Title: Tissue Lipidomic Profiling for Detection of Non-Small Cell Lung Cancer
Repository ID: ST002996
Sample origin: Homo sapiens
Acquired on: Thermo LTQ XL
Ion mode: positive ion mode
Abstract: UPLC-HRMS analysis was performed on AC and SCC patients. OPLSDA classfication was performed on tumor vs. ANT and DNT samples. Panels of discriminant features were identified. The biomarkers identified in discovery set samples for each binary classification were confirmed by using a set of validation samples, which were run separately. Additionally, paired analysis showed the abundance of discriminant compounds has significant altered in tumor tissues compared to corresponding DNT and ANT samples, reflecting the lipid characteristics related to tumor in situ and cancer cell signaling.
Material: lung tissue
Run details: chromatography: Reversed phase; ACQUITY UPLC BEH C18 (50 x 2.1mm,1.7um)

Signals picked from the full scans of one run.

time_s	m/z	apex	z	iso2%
347	670.560	1.7e6	-	-
347	663.569	1.6e6	-	-
347	123.055	7.2e5	-	-
348	492.477	8.8e6	1	-
348	510.488	7.7e6	1	-
348	722.511	3.2e6	-	-
348	742.530	3.2e6	-	-
348	663.453	2.2e6	-	-
348	918.656	1.5e6	-	-
348	542.541	1.2e6	-	-
349	750.565	8.1e6	1	15
349	442.400	1.5e6	-	-
351	728.520	5.3e6	1	-
351	761.629	9.4e5	-	-
352	703.474	4.0e6	-	-
353	1024.675	4.9e6	1	-
353	776.548	3.2e6	-	-
353	764.592	1.4e6	-	-
353	707.606	8.3e5	-	-
353	176.393	7.2e5	-	-
355	703.657	7.7e6	1	-
355	685.565	1.5e6	-	-
355	701.238	8.2e5	-	-
357	159.041	4.2e6	-	-
357	176.632	1.3e6	-	-
357	184.068	7.1e5	-	-
358	175.891	7.2e6	-	-
358	703.062	4.6e6	-	-
358	704.067	4.1e6	-	-
358	176.142	2.5e6	-	-
358	140.010	1.6e6	-	-
359	704.642	8.1e6	-	-
359	125.000	7.5e6	-	-
359	185.057	4.3e6	-	-
359	776.582	3.4e6	1	-
359	704.102	2.2e6	-	-
359	613.520	1.4e6	-	-
359	777.552	1.3e6	-	-
359	341.295	1.1e6	-	-
359	627.533	9.0e5	-	-
359	788.531	8.4e5	-	-
363	703.456	2.2e6	-	-
364	521.512	3.8e6	-	-
364	844.614	2.2e6	1	-
364	798.529	1.3e6	-	-
364	166.026	8.4e5	-	-
365	538.518	8.4e5	-	-
366	721.583	3.3e6	1	-
366	739.504	9.8e5	-	-
366	817.578	8.7e5	-	-
366	370.355	8.6e5	-	-
368	195.639	3.2e6	-	-
368	782.473	3.0e6	-	-
368	840.622	1.4e6	-	-
370	125.000	6.3e6	-	-
370	818.602	2.9e6	-	-
370	805.555	1.8e6	-	-
370	184.077	9.1e5	-	-
370	782.970	8.1e5	-	-
371	738.507	2.6e6	-	-
371	195.890	1.6e6	-	-
372	782.452	1.7e6	-	-
372	226.120	1.5e6	-	-
372	741.562	1.3e6	-	-
372	788.533	1.3e6	-	-
372	589.518	1.2e6	-	-
372	202.143	1.2e6	-	-
374	742.573	3.2e6	1	-
374	783.496	3.0e6	-	-
374	819.607	1.4e6	-	-
374	628.537	1.2e6	-	-
375	928.588	3.8e6	1	-
375	768.587	2.7e6	1	-
375	804.550	2.5e6	-	-
375	754.572	1.8e6	-	-
375	701.558	1.3e6	-	-
375	183.386	1.0e6	-	-
375	787.582	9.0e5	-	-
376	775.546	7.5e6	-	-
376	754.534	2.4e6	-	-
376	904.588	2.2e6	1	-
376	183.135	2.1e6	-	-
376	780.587	2.0e6	-	-
376	794.578	1.6e6	-	-
376	755.607	1.1e6	-	-
376	960.746	8.4e5	-	-
377	125.000	6.0e6	-	-
377	651.534	2.8e6	-	-
377	452.322	1.5e6	-	-
377	704.068	1.5e6	-	-
377	732.014	1.2e6	-	-
377	902.573	1.1e6	-	-
377	274.273	9.5e5	-	-
378	790.537	8.7e6	1	-
378	337.273	7.4e6	1	-
378	283.282	1.1e6	-	-
378	887.561	9.2e5	-	-
379	661.527	3.0e6	1	-
381	190.141	8.8e5	-	-
383	781.553	3.1e6	-	-
383	189.890	2.7e6	-	-
383	837.606	1.1e6	-	-
384	759.630	5.9e6	-	-
384	757.997	4.6e6	1	-
384	816.589	2.5e6	-	-
385	189.767	9.7e5	-	-
386	189.639	7.6e6	-	-
386	780.552	5.0e6	-	-
386	759.124	2.8e6	1	-
386	758.437	2.5e6	-	-
387	122.081	1.0e6	-	-
388	700.570	8.5e6	1	-
388	758.457	3.5e6	-	-
388	184.077	1.2e6	-	-
388	683.562	1.1e6	-	-
389	121.122	8.0e6	-	-
391	854.573	8.9e6	1	-
391	788.598	4.0e6	-	-
391	784.488	1.8e6	-	-
391	758.356	9.6e5	-	-
392	682.561	3.1e6	-	-
392	196.143	1.9e6	-	-
395	784.508	3.2e6	-	-
396	645.543	1.3e6	-	-
397	723.516	5.5e6	-	-
397	736.510	4.5e6	-	-
397	759.142	2.7e6	1	-
397	100.620	2.1e6	-	-
397	816.620	1.8e6	-	-
397	706.103	6.8e5	-	-
398	725.526	1.3e6	-	-
398	736.585	1.3e6	-	-
398	745.558	1.1e6	-	-
398	176.395	9.7e5	-	-
398	960.746	8.8e5	-	-
400	100.509	3.8e6	-	-
400	842.629	2.5e6	1	-
400	890.573	1.8e6	-	-
400	137.045	7.0e5	-	-
401	100.620	2.1e6	-	-
401	781.619	1.8e6	-	-
401	792.551	1.3e6	-	-
401	958.733	1.0e6	-	-
401	196.394	9.2e5	-	-
402	506.493	4.2e6	1	-
402	757.983	1.6e6	-	-
403	524.503	4.1e6	-	-
403	737.515	3.0e6	-	-
403	930.605	1.6e6	-	-
403	689.559	8.7e5	-	-
403	654.556	8.5e5	-	-
404	599.504	2.7e6	1	-
404	625.518	1.9e6	-	-
404	310.310	1.1e6	-	-
404	832.584	1.1e6	-	-
404	385.349	8.6e5	-	-
405	690.507	5.7e6	1	-
405	860.616	2.2e6	-	-
405	551.482	9.6e5	-	-
407	864.636	1.4e6	1	-
407	274.274	7.8e5	-	-
408	137.046	1.1e6	-	-
408	184.077	9.2e5	-	-
410	525.507	1.6e6	-	-
410	191.641	1.3e6	-	-
410	452.321	9.4e5	-	-
410	783.996	7.0e5	-	-
411	817.577	2.8e6	-	-
411	709.548	1.4e6	-	-
411	749.579	8.0e5	-	-
411	766.000	7.7e5	-	-
412	698.512	1.6e6	-	-
412	522.522	7.9e5	-	-
413	799.548	1.4e6	-	-
413	577.495	9.4e5	-	-
413	783.986	8.4e5	2	-
414	653.549	1.8e6	-	-
414	284.294	1.3e6	-	-
414	519.496	1.2e6	-	-
417	526.292	1.1e6	-	-
418	839.561	8.7e6	-	-
418	256.263	9.3e5	-	-
418	716.588	8.3e5	-	-
419	114.091	7.1e5	-	-
420	749.613	6.4e6	1	10
420	781.621	1.1e6	-	-
420	607.508	8.8e5	-	-
421	864.566	4.6e6	1	-
421	840.566	2.7e6	-	-
421	930.606	8.6e5	-	-
421	681.481	8.1e5	-	-
421	959.739	8.1e5	-	-
422	822.599	5.6e6	1	-
422	816.573	4.4e6	-	-
422	743.606	3.8e6	1	-
422	775.631	2.0e6	-	-
422	537.507	1.4e6	-	-
422	588.498	1.4e6	-	-
422	790.580	1.3e6	-	-
422	554.514	1.2e6	-	-
422	522.524	7.2e5	-	-
424	575.502	4.7e6	-	-
425	863.564	8.3e6	-	-
426	682.540	1.1e6	-	-
426	689.560	8.8e5	-	-
427	830.639	1.4e6	-	-
427	737.515	1.2e6	-	-
427	791.580	1.2e6	-	-
427	192.395	9.5e5	-	-
428	100.509	1.6e6	-	-
429	605.540	6.6e6	-	-
429	886.630	5.3e6	1	-
429	601.517	4.7e6	1	-
429	827.662	2.5e6	1	-
429	807.636	2.4e6	1	-
430	192.144	1.7e6	-	-
432	576.506	2.2e6	-	-
432	768.515	1.8e6	-	-
432	886.581	1.4e6	-	-
432	310.310	8.7e5	-	-
433	768.649	2.7e6	-	-
434	125.000	5.1e6	-	-
434	198.648	1.6e6	-	-
434	636.571	1.1e6	-	-
434	769.172	9.5e5	-	-
435	328.321	1.4e6	-	-
435	681.600	1.3e6	-	-
435	184.068	1.1e6	-	-
436	800.549	1.6e6	-	-
436	185.641	6.9e5	-	-
437	745.547	4.1e6	-	-
437	384.347	3.6e6	-	-
437	606.544	1.4e6	-	-
437	678.584	1.1e6	-	-
437	198.899	9.1e5	-	-
439	748.603	4.4e6	-	-
439	826.558	2.5e6	1	-
440	815.557	5.2e6	-	-
440	383.315	2.4e6	-	-
440	280.263	1.2e6	-	-
440	703.638	1.1e6	-	-
440	522.525	1.1e6	-	-
440	151.061	7.3e5	-	-
441	960.747	1.2e6	-	-
441	122.126	1.1e6	-	-
441	370.354	9.1e5	-	-
442	758.627	2.9e6	-	-
442	860.615	2.5e6	1	-
442	342.308	1.5e6	-	-
442	283.282	1.1e6	-	-
442	189.890	7.0e5	-	-
442	256.263	6.9e5	-	-
443	310.310	1.2e6	-	-
443	781.555	1.0e6	-	-
443	665.580	7.2e5	-	-
444	574.494	2.5e6	-	-
444	611.554	1.1e6	-	-
444	114.091	9.5e5	-	-
444	202.647	8.2e5	-	-
444	759.141	7.4e5	-	-
446	341.305	5.9e6	-	-
446	832.583	1.8e6	-	-
446	643.545	9.7e5	-	-
447	661.555	7.7e5	-	-
448	369.351	2.8e6	-	-
448	822.630	2.7e6	-	-
448	786.530	1.2e6	-	-
448	385.349	8.4e5	-	-
449	781.592	8.3e6	-	-
449	838.621	8.2e6	1	-
449	680.596	1.5e6	-	-
450	764.606	1.3e6	-	-
450	137.046	1.0e6	-	-
450	228.196	9.8e5	-	-
451	814.645	2.0e6	1	-
451	364.261	1.6e6	-	-
451	367.336	1.4e6	-	-
452	658.539	3.9e6	1	-
452	862.630	3.8e6	1	-
452	361.273	2.4e6	-	-
452	806.604	1.5e6	-	-
452	706.496	1.3e6	-	-
452	186.145	9.0e5	-	-
454	724.582	2.8e6	-	-
454	736.542	2.3e6	-	-
454	728.539	2.2e6	-	-
454	383.140	2.2e6	-	-
454	746.509	2.2e6	1	-
454	233.036	2.2e6	-	-
454	152.062	1.6e6	-	-
454	452.321	1.6e6	-	-
454	779.596	1.3e6	-	-
454	725.061	1.2e6	-	-
454	730.537	1.1e6	-	-
454	181.380	1.0e6	-	-
454	439.203	8.7e5	-	-
454	284.295	8.0e5	-	-
454	118.086	7.6e5	-	-
455	583.508	8.0e6	-	-
455	694.495	4.7e6	1	-
455	708.510	4.6e6	1	-
455	165.861	2.1e6	-	-
455	764.573	2.1e6	1	-
455	707.492	2.0e6	-	-
455	737.545	2.0e6	-	-
455	645.560	1.4e6	-	-
455	960.748	1.3e6	-	-
455	745.506	1.2e6	-	-
455	700.572	1.2e6	-	-
455	166.112	7.9e5	-	-
456	607.390	6.4e6	1	-
456	484.282	3.9e6	1	-
456	251.047	3.1e6	-	-
456	153.070	1.3e6	-	-
457	502.292	7.0e6	1	-
457	782.600	2.4e6	-	-
457	368.425	2.3e6	-	-
457	181.129	1.8e6	-	-
457	266.284	1.5e6	-	-
457	274.274	1.2e6	-	-
458	584.511	4.0e6	-	-
458	667.466	2.0e6	-	-
458	122.081	1.3e6	-	-
458	384.143	7.8e5	-	-
459	674.511	2.0e6	-	-
459	226.120	1.4e6	-	-
459	560.501	1.2e6	-	-
459	184.069	1.0e6	-	-
461	264.268	6.0e6	-	-
461	502.498	3.5e6	1	-
461	518.493	8.3e5	-	-
463	768.552	6.4e6	-	-
465	734.014	3.4e6	-	-
465	739.582	1.9e6	-	-
465	736.107	1.7e6	-	-
466	735.661	3.5e6	-	-
466	609.523	1.3e6	-	-
466	184.069	8.4e5	-	-
467	125.000	5.9e6	-	-
469	183.640	7.7e6	-	-
469	734.026	4.4e6	-	-
469	183.890	2.6e6	-	-
469	735.485	2.3e6	-	-
469	889.576	1.6e6	-	-
469	662.570	1.2e6	-	-
469	339.345	1.0e6	-	-
469	184.141	7.4e5	-	-
470	735.097	3.0e6	-	-
472	754.535	4.1e6	1	-
472	734.462	3.8e6	1	-
472	734.696	2.8e6	-	-
472	122.126	7.6e5	-	-
473	734.481	6.5e6	-	-
473	564.534	2.5e6	-	-
473	746.533	2.2e6	-	-
473	122.081	7.6e5	-	-
474	630.551	2.4e6	-	-
474	546.525	1.6e6	-	-
475	736.122	1.6e6	-	-
479	735.023	1.1e6	-	-
482	190.143	4.2e6	2	-
482	760.011	2.3e6	-	-
483	190.394	1.9e6	-	-
485	707.576	1.0e6	-	-
485	166.026	6.9e5	-	-
486	591.534	1.9e6	-	-
486	760.453	1.5e6	-	-
488	735.117	1.9e6	-	-
488	202.647	1.2e6	-	-
489	760.492	4.0e6	1	-
489	730.538	3.1e6	1	-
489	810.521	2.3e6	-	-
489	763.540	1.2e6	-	-
490	932.623	1.8e6	-	-
490	765.601	1.0e6	-	-
490	754.568	9.1e5	-	-
492	761.162	2.2e6	3	-
492	706.574	1.5e6	-	-
495	782.604	5.3e6	1	-
495	772.613	1.8e6	-	-
495	819.605	1.1e6	-	-
495	328.321	1.0e6	-	-
495	746.596	7.6e5	-	-
496	655.566	3.8e6	1	-
496	756.586	1.5e6	1	-
497	742.573	4.8e6	1	-
497	368.425	8.0e5	-	-
498	769.592	6.6e6	-	-
498	568.566	2.4e6	-	-
498	796.577	1.2e6	-	-
500	121.122	8.9e6	-	-
502	818.603	2.4e6	-	-
502	569.568	1.6e6	-	-
503	537.536	1.9e6	-	-
504	786.503	5.6e6	1	-
505	196.898	2.3e6	-	-
505	786.015	2.0e6	-	-
505	856.593	1.4e6	-	-
505	788.213	1.2e6	-	-
505	872.654	1.1e6	-	-
